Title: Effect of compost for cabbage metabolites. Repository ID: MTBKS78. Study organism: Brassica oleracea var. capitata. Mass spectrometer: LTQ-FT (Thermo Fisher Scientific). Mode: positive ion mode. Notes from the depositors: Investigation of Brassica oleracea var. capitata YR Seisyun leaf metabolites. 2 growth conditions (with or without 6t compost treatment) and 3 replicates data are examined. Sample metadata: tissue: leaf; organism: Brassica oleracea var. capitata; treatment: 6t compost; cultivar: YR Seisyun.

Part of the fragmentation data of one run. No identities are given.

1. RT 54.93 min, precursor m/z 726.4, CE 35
MAJOR (> 15 %): m/z 305.1, 330.2, 596.3, 597.3, 608.5, 609.5, 613.3, 657.0, 707.4, 708.5, 709.4
MINOR (≤ 15 %): m/z 331.9, 568.7, 598.0, 610.4, 627.5, 665.0, 669.5

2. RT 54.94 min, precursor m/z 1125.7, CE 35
MAJOR (> 15 %): m/z 1066.6, 1067.6, 1106.6, 1107.7
MINOR (≤ 15 %): m/z 864.6, 995.6, 996.6, 1038.6, 1039.7, 1096.7, 1097.8

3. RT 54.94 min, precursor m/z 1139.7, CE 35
MAJOR (> 15 %): m/z 1081.6, 1121.6
MINOR (≤ 15 %): m/z 1010.5, 1053.6, 1082.5, 1111.6

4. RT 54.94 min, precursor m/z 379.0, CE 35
MAJOR (> 15 %): m/z 310.0, 310.9

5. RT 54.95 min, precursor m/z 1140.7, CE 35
MAJOR (> 15 %): m/z 1081.6, 1082.6, 1121.6, 1122.6
MINOR (≤ 15 %): m/z 1010.5, 1011.6, 1053.7, 1054.7, 1111.6, 1112.7

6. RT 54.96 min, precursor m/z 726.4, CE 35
MAJOR (> 15 %): m/z 595.5, 596.5, 597.5, 609.6, 613.4, 614.5, 707.5, 708.4
MINOR (≤ 15 %): m/z 291.3, 346.2, 401.5, 429.2, 472.5, 484.4, 547.2, 601.6, 608.9, 697.7

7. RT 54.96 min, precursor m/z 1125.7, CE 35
MAJOR (> 15 %): m/z 1066.6, 1067.7, 1106.6, 1107.6
MINOR (≤ 15 %): m/z 995.6, 996.6, 1038.6, 1039.7, 1096.6, 1097.6

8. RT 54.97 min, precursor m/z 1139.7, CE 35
MAJOR (> 15 %): m/z 1081.6, 1121.6
MINOR (≤ 15 %): m/z 1010.6, 1053.7, 1081.0, 1082.6, 1111.6

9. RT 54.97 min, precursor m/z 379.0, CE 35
MAJOR (> 15 %): m/z 310.1, 311.0

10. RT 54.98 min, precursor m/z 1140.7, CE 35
MAJOR (> 15 %): m/z 1081.6, 1082.6, 1121.6, 1122.6
MINOR (≤ 15 %): m/z 1010.6, 1011.5, 1053.5, 1054.6, 1112.6

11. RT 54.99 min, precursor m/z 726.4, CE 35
MAJOR (> 15 %): m/z 596.4, 609.3, 613.4, 628.5, 707.4, 708.3, 709.5
MINOR (≤ 15 %): m/z 242.2, 333.2, 427.3, 470.5, 524.9, 535.2, 585.7, 608.7, 610.4, 667.4, 680.4

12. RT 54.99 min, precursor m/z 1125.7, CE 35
MAJOR (> 15 %): m/z 1066.6, 1067.6, 1106.7, 1107.6
MINOR (≤ 15 %): m/z 864.5, 995.5, 996.6, 1038.7, 1039.6, 1096.6, 1097.7, 1106.0

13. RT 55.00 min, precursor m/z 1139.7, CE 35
MAJOR (> 15 %): m/z 1081.6, 1121.6
MINOR (≤ 15 %): m/z 1010.5, 1053.7, 1082.5

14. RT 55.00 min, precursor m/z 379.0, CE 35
MAJOR (> 15 %): m/z 310.0, 311.0

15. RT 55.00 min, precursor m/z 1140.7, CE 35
MAJOR (> 15 %): m/z 1081.6, 1082.6, 1121.6, 1122.6
MINOR (≤ 15 %): m/z 1010.5, 1011.6, 1053.5, 1054.6, 1111.6, 1112.6

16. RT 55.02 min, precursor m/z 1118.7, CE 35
MAJOR (> 15 %): m/z 666.1, 687.5, 909.1, 910.7, 1066.5, 1087.2
MINOR (≤ 15 %): m/z 660.1

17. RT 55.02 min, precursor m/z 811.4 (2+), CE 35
MAJOR (> 15 %): m/z 680.1, 736.7, 737.5, 788.2, 1165.5
MINOR (≤ 15 %): m/z 665.8, 666.5, 681.1, 722.4, 723.1, 789.0, 793.2, 793.9, 994.4, 1065.6, 1164.5, 1221.6, 1222.6

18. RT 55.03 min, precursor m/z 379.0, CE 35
MAJOR (> 15 %): m/z 310.0, 311.0

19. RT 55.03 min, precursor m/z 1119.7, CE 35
MAJOR (> 15 %): m/z 863.7, 919.8, 1008.8, 1091.8, 1103.8
MINOR (≤ 15 %): m/z 1102.3

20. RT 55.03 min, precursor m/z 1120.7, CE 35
MAJOR (> 15 %): m/z 852.8, 863.4, 880.7, 948.5, 992.6, 1007.7, 1010.5, 1025.6, 1057.3, 1080.9, 1093.6
MINOR (≤ 15 %): m/z 654.6, 721.5, 808.4, 964.8, 973.8, 976.7, 990.2

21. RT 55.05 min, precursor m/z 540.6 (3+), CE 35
MAJOR (> 15 %): m/z 491.7, 509.8, 736.6
MINOR (≤ 15 %): m/z 238.1, 441.1, 456.2, 475.3, 511.8, 525.3, 525.9, 609.6, 626.5, 664.7, 679.8, 872.6, 897.5, 1065.5, 1165.1

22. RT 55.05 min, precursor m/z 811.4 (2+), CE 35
MAJOR (> 15 %): m/z 680.2, 736.9
MINOR (≤ 15 %): m/z 666.3, 667.0, 680.9, 722.9, 738.1, 788.3, 789.0, 793.7, 994.5, 1065.4, 1066.4, 1164.5, 1165.6, 1166.6, 1221.6, 1222.6

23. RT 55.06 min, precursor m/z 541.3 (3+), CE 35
MAJOR (> 15 %): m/z 736.7
MINOR (≤ 15 %): m/z 491.5, 498.0, 509.9, 525.7, 680.2, 737.4

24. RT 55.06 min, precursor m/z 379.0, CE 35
MAJOR (> 15 %): m/z 310.0, 310.9

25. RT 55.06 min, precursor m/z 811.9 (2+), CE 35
MAJOR (> 15 %): m/z 680.3, 681.1, 737.0, 788.6
MINOR (≤ 15 %): m/z 666.2, 667.1, 722.8, 723.7, 728.1, 738.0, 793.3, 794.1, 802.1, 1066.5, 1164.5, 1165.6, 1166.7, 1222.6

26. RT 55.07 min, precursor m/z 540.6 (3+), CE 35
MAJOR (> 15 %): m/z 727.8, 736.5
MINOR (≤ 15 %): m/z 440.8, 494.3, 498.2, 505.9, 523.8, 525.6, 555.6, 567.4, 608.3, 619.0, 680.2, 808.2, 936.7, 994.8, 1130.6, 1222.4

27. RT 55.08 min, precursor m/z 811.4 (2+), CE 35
MAJOR (> 15 %): m/z 680.2, 736.7, 737.5, 788.2, 1165.5
MINOR (≤ 15 %): m/z 666.1, 680.9, 722.7, 727.7, 736.1, 789.0, 793.5, 994.4, 1065.5, 1066.5, 1164.5, 1166.6, 1222.6

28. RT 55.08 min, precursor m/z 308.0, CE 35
MAJOR (> 15 %): m/z 202.1, 244.0, 266.0, 280.0
MINOR (≤ 15 %): m/z 175.1, 180.2, 208.1, 209.1, 216.0, 223.0, 238.0, 245.1

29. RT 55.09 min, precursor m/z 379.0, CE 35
MAJOR (> 15 %): m/z 309.9, 310.9

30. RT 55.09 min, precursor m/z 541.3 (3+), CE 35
MAJOR (> 15 %): m/z 736.9
MINOR (≤ 15 %): m/z 491.4, 498.3, 509.9, 526.0, 583.1, 680.2
